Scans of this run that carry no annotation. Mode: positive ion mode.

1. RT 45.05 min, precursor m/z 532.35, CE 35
264.52	48
277.92	39
353.21	69
461.23	70
488.30	43
497.23	63
504.64	83
514.29	100
515.08	40
523.33	47

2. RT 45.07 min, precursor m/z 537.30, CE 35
185.13	21
203.10	100
259.16	89
357.24	8
375.25	70
429.27	7
481.41	9
493.50	3
509.34	3
519.40	17

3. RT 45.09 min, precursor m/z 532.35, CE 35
254.11	16
261.35	15
350.51	17
353.29	41
460.68	24
463.30	19
472.35	32
497.29	29
514.26	100
515.13	36

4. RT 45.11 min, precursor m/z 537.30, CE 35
185.10	32
203.16	100
204.33	7
259.12	78
357.29	10
375.36	87
429.26	8
445.56	9
481.33	6
519.37	11

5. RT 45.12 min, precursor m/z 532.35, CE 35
276.08	23
353.09	61
370.31	14
394.22	15
470.63	22
473.48	25
486.40	16
497.20	69
514.29	100
515.16	35

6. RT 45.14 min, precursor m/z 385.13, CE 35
329.12	100

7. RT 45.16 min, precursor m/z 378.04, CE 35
309.97	100

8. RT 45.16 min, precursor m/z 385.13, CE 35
329.08	100

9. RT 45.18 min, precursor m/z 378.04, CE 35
309.98	100

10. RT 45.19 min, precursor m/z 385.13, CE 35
329.11	100

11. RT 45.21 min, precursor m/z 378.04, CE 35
309.97	100

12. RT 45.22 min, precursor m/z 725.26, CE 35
315.05	4
371.18	4
393.17	3
633.21	7
649.26	10
651.16	80
653.18	5
669.13	61
689.20	32
707.17	100

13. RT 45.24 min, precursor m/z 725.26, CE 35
315.06	5
371.15	6
633.29	8
649.18	12
651.24	100
653.06	3
668.49	7
669.16	71
689.20	18
707.16	83

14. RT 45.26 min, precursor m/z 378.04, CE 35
309.96	100

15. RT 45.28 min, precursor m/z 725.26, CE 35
315.15	5
371.28	5
633.24	10
649.18	12
651.12	100
669.11	81
689.19	12
707.17	74

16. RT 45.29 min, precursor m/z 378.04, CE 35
309.94	100

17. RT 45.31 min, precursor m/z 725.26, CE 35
315.16	4
371.23	5
633.28	10
649.21	10
651.15	100
669.09	84
689.24	9
707.16	65

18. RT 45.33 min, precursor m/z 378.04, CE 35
309.99	100

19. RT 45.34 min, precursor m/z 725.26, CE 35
315.18	4
371.20	5
633.22	9
649.18	10
651.16	100
669.09	86
689.21	10
707.16	68

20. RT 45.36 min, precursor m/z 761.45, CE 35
423.28	21
453.25	42
549.36	48
599.06	22
687.15	15
703.30	17
705.27	45
725.20	16
742.72	18
743.34	100

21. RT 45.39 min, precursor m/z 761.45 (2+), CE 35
423.39	14
453.25	35
469.30	10
549.33	37
581.28	19
599.24	18
687.29	19
703.25	10
705.19	29
743.16	100

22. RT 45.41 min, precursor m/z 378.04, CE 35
309.96	100

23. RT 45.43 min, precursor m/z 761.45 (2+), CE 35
423.36	15
453.31	78
549.26	52
581.39	19
599.22	24
649.45	14
687.14	25
705.10	43
742.74	25
743.38	100

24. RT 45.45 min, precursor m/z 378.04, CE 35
309.96	100

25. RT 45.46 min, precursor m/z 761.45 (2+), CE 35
423.33	11
453.31	70
469.20	30
549.31	58
599.52	9
687.12	15
689.52	9
705.19	25
725.20	11
743.22	100

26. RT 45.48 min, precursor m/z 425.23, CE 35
297.11	6
351.19	6
369.20	20
407.23	100

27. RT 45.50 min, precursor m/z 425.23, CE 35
297.14	6
351.16	6
369.13	21
407.18	100

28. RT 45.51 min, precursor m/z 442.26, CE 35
217.15	31
304.19	43
361.46	25
406.95	27
413.25	30
414.26	28
415.25	25
424.37	100
425.30	90
428.18	27

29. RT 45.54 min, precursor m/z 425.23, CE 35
297.14	10
351.11	8
353.21	4
369.15	32
407.23	100

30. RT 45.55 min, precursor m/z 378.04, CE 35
309.97	100

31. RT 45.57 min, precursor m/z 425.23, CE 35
297.18	13
351.22	9
353.19	5
369.21	45
407.23	100

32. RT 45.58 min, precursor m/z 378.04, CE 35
310.00	100

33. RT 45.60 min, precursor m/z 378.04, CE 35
309.95	100

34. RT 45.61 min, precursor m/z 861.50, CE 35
439.30	4
453.31	9
551.27	100
552.28	6
749.43	4
763.44	12

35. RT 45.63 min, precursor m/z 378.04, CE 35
309.96	100

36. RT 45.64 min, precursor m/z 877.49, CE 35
541.35	14
551.29	11
567.35	6
583.38	8
625.39	12
693.38	8
723.40	10
749.44	35
791.40	100
859.47	25

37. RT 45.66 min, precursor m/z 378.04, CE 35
309.98	100

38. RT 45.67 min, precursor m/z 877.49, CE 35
541.34	15
551.36	12
567.28	7
583.35	9
625.33	10
693.41	7
723.37	9
749.41	53
791.40	100
859.43	29

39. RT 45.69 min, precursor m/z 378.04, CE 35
309.97	100

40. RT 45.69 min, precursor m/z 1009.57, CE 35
519.33	6
569.33	10
681.37	51
731.36	100
847.51	16

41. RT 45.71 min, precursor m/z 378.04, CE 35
309.97	100

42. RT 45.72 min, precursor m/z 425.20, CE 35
369.09	100

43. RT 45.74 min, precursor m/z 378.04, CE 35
309.98	100

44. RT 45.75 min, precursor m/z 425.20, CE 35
369.09	100

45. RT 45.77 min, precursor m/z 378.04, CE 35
309.96	100

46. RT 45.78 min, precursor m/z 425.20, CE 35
369.10	100

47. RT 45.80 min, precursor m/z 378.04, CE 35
309.97	100

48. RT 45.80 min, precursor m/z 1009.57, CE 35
519.31	4
569.33	12
681.34	46
731.33	100
732.30	3
847.50	18

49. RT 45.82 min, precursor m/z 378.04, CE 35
310.00	100

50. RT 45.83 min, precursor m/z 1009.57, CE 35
519.35	5
569.32	12
681.35	42
731.33	100
847.50	15

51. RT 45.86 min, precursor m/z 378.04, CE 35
309.99	100

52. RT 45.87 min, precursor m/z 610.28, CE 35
195.10	16
365.23	11
368.21	12
397.23	93
398.26	43
436.13	14
448.20	100
449.25	44
577.30	20
578.29	15

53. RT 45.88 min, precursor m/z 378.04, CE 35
309.95	100

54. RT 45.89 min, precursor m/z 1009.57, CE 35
519.34	5
569.34	11
681.38	42
731.37	100
847.50	15

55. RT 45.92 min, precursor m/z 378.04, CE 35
309.98	100

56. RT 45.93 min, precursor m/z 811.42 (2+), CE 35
666.16	12
680.15	46
680.99	12
722.73	14
736.71	100
737.54	22
788.59	17
793.24	7
1164.48	14
1165.56	14

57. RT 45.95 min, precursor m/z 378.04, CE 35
309.95	100

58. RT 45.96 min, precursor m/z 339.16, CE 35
321.18	100

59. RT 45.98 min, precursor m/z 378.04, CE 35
309.99	100

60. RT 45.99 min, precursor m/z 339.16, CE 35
321.18	100

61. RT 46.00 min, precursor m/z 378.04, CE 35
309.98	100

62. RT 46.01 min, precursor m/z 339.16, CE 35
267.18	3
283.13	3
321.19	100

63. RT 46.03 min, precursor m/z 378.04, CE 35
309.95	100

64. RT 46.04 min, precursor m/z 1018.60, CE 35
545.64	16
709.28	17
711.57	100
743.52	17
753.62	17
855.53	20
876.61	26
991.74	25
999.93	51
1001.54	39

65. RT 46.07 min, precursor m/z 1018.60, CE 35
369.39	42
405.22	25
435.31	24
549.60	41
664.14	28
707.44	33
711.33	100
942.45	33
944.12	36
1001.66	25

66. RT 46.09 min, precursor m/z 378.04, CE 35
309.97	100

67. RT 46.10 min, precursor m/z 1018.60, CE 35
543.68	27
549.39	23
551.27	22
711.44	100
856.86	23
881.05	55
985.17	20
986.73	22
999.78	35
1000.56	43

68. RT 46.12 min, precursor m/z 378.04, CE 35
309.97	100

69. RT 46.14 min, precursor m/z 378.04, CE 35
309.99	100

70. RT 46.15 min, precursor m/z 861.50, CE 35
550.49	3
551.32	22
763.47	5
775.39	100
843.44	25

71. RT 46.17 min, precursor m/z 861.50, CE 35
551.33	22
763.44	6
775.41	100
843.51	22

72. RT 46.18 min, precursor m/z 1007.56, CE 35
697.38	16
713.37	12
845.50	7
909.48	9
921.46	100
989.51	29

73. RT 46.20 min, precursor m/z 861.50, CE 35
551.32	22
763.37	6
775.41	100
843.52	22

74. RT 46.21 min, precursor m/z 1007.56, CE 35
697.38	15
713.40	13
845.51	7
909.51	9
921.49	100
989.54	26

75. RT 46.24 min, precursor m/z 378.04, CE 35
309.98	100

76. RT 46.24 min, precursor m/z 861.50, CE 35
550.48	3
551.32	25
552.29	3
763.41	6
775.41	100
843.51	22

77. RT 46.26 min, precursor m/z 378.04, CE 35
309.98	100

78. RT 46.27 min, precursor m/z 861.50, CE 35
549.32	3
550.42	7
551.31	26
552.33	7
695.50	4
763.51	7
775.38	100
843.46	28

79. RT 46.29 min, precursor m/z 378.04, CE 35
309.96	100

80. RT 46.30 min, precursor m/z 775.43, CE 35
465.24	12
551.28	14
677.39	5
689.37	100
757.41	21

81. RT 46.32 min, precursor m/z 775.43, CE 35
465.26	11
551.30	12
677.39	4
689.36	100
757.40	20

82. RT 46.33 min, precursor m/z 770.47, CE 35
475.42	58
531.19	49
532.26	45
539.50	43
555.49	30
607.48	100
608.46	49
609.32	33
751.52	53
752.52	38

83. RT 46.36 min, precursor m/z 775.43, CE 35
465.28	12
551.32	12
677.40	4
689.36	100
757.37	19

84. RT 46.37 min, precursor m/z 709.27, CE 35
299.14	3
355.15	4
617.20	9
633.21	11
635.16	100
653.11	68
691.18	51

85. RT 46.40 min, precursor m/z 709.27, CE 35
299.10	3
355.17	4
617.22	8
633.22	11
635.16	100
653.11	70
673.23	3
691.18	51

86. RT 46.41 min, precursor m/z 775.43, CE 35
465.24	11
551.28	12
677.39	4
689.34	100
757.38	18

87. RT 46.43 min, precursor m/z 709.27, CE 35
355.21	4
617.18	9
633.24	12
635.16	100
653.09	66
691.16	48

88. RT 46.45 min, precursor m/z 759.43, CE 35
465.27	79
535.34	100
689.37	8

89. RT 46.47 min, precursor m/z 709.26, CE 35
299.17	3
617.20	10
633.20	12
635.16	100
653.12	69
673.22	3
691.19	53

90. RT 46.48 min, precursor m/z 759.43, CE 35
465.26	81
535.31	100
689.42	9

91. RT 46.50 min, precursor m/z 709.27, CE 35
355.22	3
617.17	9
633.20	12
635.12	100
653.12	65
691.19	50

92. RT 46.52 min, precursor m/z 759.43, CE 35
465.25	83
535.31	100
689.37	8

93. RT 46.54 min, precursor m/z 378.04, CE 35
309.97	100

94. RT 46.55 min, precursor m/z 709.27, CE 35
355.23	4
617.30	8
633.28	10
635.12	100
653.10	68
691.16	47

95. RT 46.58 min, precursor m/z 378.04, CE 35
309.99	100

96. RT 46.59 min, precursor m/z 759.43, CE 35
465.27	81
535.33	100
689.37	9

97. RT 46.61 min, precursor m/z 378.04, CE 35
309.97	100

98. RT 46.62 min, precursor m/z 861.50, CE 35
549.34	4
550.34	7
551.34	26
552.36	7
763.46	7
775.43	100
843.44	29

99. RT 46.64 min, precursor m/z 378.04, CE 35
309.98	100

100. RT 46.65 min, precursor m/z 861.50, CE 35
549.32	5
550.42	9
551.30	27
552.32	8
695.51	5
763.45	7
775.41	100
843.47	29

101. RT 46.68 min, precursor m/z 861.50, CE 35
549.30	5
550.40	8
551.32	25
552.32	7
695.42	7
763.45	7
775.41	100
843.46	30

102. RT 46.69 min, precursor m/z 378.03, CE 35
309.96	100

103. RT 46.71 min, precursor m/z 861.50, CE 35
549.40	4
550.52	8
551.37	25
552.34	7
695.45	10
763.44	8
775.43	100
842.73	3
843.51	28

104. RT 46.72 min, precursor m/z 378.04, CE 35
309.95	100

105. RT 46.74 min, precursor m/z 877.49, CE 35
693.46	4
721.37	3
773.48	5
791.32	100
859.42	12

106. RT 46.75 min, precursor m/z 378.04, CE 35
309.96	100

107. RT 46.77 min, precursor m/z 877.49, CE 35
693.39	4
773.38	6
791.34	100
859.36	14

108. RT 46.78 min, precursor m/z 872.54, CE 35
275.26	26
349.23	41
513.46	37
543.43	55
607.53	38
623.44	69
625.45	30
786.34	32
853.64	43
854.55	100

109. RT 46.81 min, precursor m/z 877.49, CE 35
693.39	3
773.45	5
791.33	100
859.44	12

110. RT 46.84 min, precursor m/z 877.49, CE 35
693.47	4
749.43	3
773.47	5
791.35	100
859.39	14

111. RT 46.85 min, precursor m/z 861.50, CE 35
550.44	4
551.33	25
552.34	4
677.44	3
695.42	12
723.32	3
763.41	7
775.42	100
842.91	5
843.52	24

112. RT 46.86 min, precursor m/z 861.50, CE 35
551.33	22
695.45	12
723.42	3
763.42	7
775.41	100
843.46	25

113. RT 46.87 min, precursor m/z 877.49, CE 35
749.47	6
773.42	4
791.33	100
859.37	11

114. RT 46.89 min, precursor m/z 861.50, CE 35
551.26	22
695.45	9
763.44	7
775.42	100
843.49	24

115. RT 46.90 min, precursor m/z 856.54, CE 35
349.31	20
533.13	17
543.32	34
547.39	25
548.78	29
549.44	100
565.34	28
625.29	16
837.67	39
838.55	27

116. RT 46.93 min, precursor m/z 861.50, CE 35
551.32	21
695.52	8
763.43	8
775.44	100
843.47	27

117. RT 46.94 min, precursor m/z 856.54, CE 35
513.38	12
515.32	9
527.46	13
533.41	13
543.45	28
549.27	100
607.37	11
623.30	10
837.37	9
838.36	24

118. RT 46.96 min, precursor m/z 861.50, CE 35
551.31	22
695.40	8
763.40	7
775.42	100
843.49	25

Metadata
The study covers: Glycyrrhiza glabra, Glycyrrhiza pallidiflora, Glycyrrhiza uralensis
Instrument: LTQ-FT (Thermo Fisher Scientific)
Sample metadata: organism: Glycyrrhiza pallidiflora; isolate: KDRI2022_SE34_GP0001; tissue: leaf
Project: Comparison of leaf metabolits among Glycyrrhiza species
Repository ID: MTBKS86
